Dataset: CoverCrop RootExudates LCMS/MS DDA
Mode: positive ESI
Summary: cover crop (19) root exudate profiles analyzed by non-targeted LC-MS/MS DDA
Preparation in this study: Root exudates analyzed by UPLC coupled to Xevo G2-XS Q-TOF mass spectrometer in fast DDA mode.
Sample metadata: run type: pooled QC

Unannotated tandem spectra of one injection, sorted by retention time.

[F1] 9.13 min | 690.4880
mass/charge Relative
89.060 41
133.086 40
133.096 100
177.114 56
177.126 28
215.204 27
221.136 27
259.229 48
357.152 81
690.494 76

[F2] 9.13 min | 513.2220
mass/charge Relative
138.141 100
158.035 84
229.055 53
257.141 69
303.142 55
363.084 60
385.236 53
478.261 60
482.801 82
510.222 55

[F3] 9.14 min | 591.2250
mass/charge Relative
207.065 16
265.092 25
265.104 100
265.119 45
266.108 17
397.235 16
451.223 14
453.172 14
568.335 41
572.759 21

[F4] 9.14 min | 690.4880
mass/charge Relative
89.060 50
133.087 100
134.090 28
177.112 51
215.202 64
221.142 29
259.220 27
357.141 43
357.156 69
673.470 33

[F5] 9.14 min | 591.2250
mass/charge Relative
116.063 16
203.072 18
207.070 35
265.098 23
265.114 100
265.130 17
309.115 15
416.187 16
443.257 15
475.160 15

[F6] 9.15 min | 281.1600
mass/charge Relative
195.086 3
210.093 3
211.113 100
212.117 9
225.124 5
225.135 8

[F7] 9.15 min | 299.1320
mass/charge Relative
103.007 86
107.096 59
118.087 84
119.090 100
138.987 62
167.095 81
185.105 66
188.148 69
198.105 88
239.182 90

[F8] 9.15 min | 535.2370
mass/charge Relative
211.080 94
211.119 85
213.063 70
247.054 94
250.137 80
329.124 65
341.191 91
359.213 59
436.289 61
495.280 100

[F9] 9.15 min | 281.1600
mass/charge Relative
93.073 5
135.121 6
165.075 4
196.090 5
203.050 5
203.059 5
210.112 9
211.111 100
212.118 7
225.131 17

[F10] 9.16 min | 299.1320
mass/charge Relative
119.054 42
123.081 59
133.105 45
147.125 72
156.992 44
198.127 44
212.108 43
214.149 43
281.052 100
293.113 58

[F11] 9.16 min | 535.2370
mass/charge Relative
99.122 23
124.087 100
171.118 23
209.125 25
257.160 25
267.130 36
367.155 33
413.125 33
422.343 34
477.200 35

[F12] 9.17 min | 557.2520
mass/charge Relative
89.066 83
112.117 77
166.166 96
207.068 83
259.169 88
279.071 71
333.210 75
406.247 75
510.289 54
542.736 100

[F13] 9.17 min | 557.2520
mass/charge Relative
129.076 65
205.173 100
317.208 60
334.186 58
345.218 77
351.145 67
377.241 66
429.184 82
431.258 60
497.251 65

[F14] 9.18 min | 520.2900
mass/charge Relative
291.200 13
319.188 20
319.202 11
347.190 46
351.134 17
351.221 15
379.214 100
380.213 18
383.244 17
411.233 13

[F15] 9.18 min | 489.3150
mass/charge Relative
257.068 4
283.124 3
366.098 6
366.114 7
367.100 12
367.114 13
407.131 14
408.131 100
409.139 11
426.137 3

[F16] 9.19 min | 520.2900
mass/charge Relative
319.194 22
347.190 56
351.133 10
351.220 24
379.211 100
380.216 18
380.231 8
383.239 10
392.154 9
411.237 35

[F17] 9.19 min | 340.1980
mass/charge Relative
91.063 26
133.103 25
134.073 22
135.116 23
188.111 23
189.130 25
189.160 66
200.111 24
207.178 100
259.773 26

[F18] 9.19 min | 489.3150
mass/charge Relative
337.665 4
366.107 4
366.121 6
367.104 14
407.125 4
407.139 14
408.127 100
408.142 36
409.110 5
409.136 3

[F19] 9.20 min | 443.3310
mass/charge Relative
142.156 34
142.162 100
210.191 26
241.162 28
260.144 26
291.199 36
334.313 36
362.306 44
363.312 25
379.219 23

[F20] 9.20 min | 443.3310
mass/charge Relative
84.043 19
142.159 100
229.161 25
235.137 19
259.164 33
259.178 19
273.185 21
319.193 81
320.193 23
334.315 34

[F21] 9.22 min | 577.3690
mass/charge Relative
94.074 100
167.116 40
265.101 37
265.111 57
303.223 43
403.775 61
417.780 55
421.213 48
503.243 38
505.189 50

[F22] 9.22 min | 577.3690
mass/charge Relative
140.072 13
151.119 13
181.080 9
189.159 14
283.224 11
298.179 10
451.204 18
475.314 14
542.444 15
577.369 100

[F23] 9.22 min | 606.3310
mass/charge Relative
341.170 14
401.205 16
433.231 24
433.247 25
437.265 29
448.245 14
465.248 100
465.268 32
466.264 19
606.329 22

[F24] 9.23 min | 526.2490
mass/charge Relative
110.035 17
110.040 22
138.066 42
210.086 100
210.093 47
211.093 83
309.139 37
310.129 12
485.382 13
526.257 70

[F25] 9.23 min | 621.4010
mass/charge Relative
89.066 57
104.080 51
258.094 46
277.070 43
305.113 83
351.151 47
581.349 59
581.383 100
592.344 72
617.323 49

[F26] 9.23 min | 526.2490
mass/charge Relative
123.041 16
138.064 20
138.074 29
210.090 100
211.095 46
238.115 16
309.128 15
311.141 14
371.802 15
403.346 18

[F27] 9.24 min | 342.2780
mass/charge Relative
95.086 39
107.090 100
147.112 35
158.081 40
159.118 34
186.111 37
219.129 33
255.152 35
286.268 34
301.170 37

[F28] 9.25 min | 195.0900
mass/charge Relative
152.063 13
165.070 100
165.082 32
166.078 16
167.084 13
178.064 13
179.088 40
180.086 15
180.098 27
181.095 13

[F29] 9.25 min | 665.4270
mass/charge Relative
71.086 56
149.066 49
273.107 49
305.103 47
305.186 67
329.161 53
373.240 49
496.786 71
584.365 100
620.416 51

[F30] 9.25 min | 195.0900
mass/charge Relative
141.071 8
152.063 20
165.072 100
166.074 19
179.085 23
180.083 8
180.092 9
180.102 10
181.066 10
181.097 25
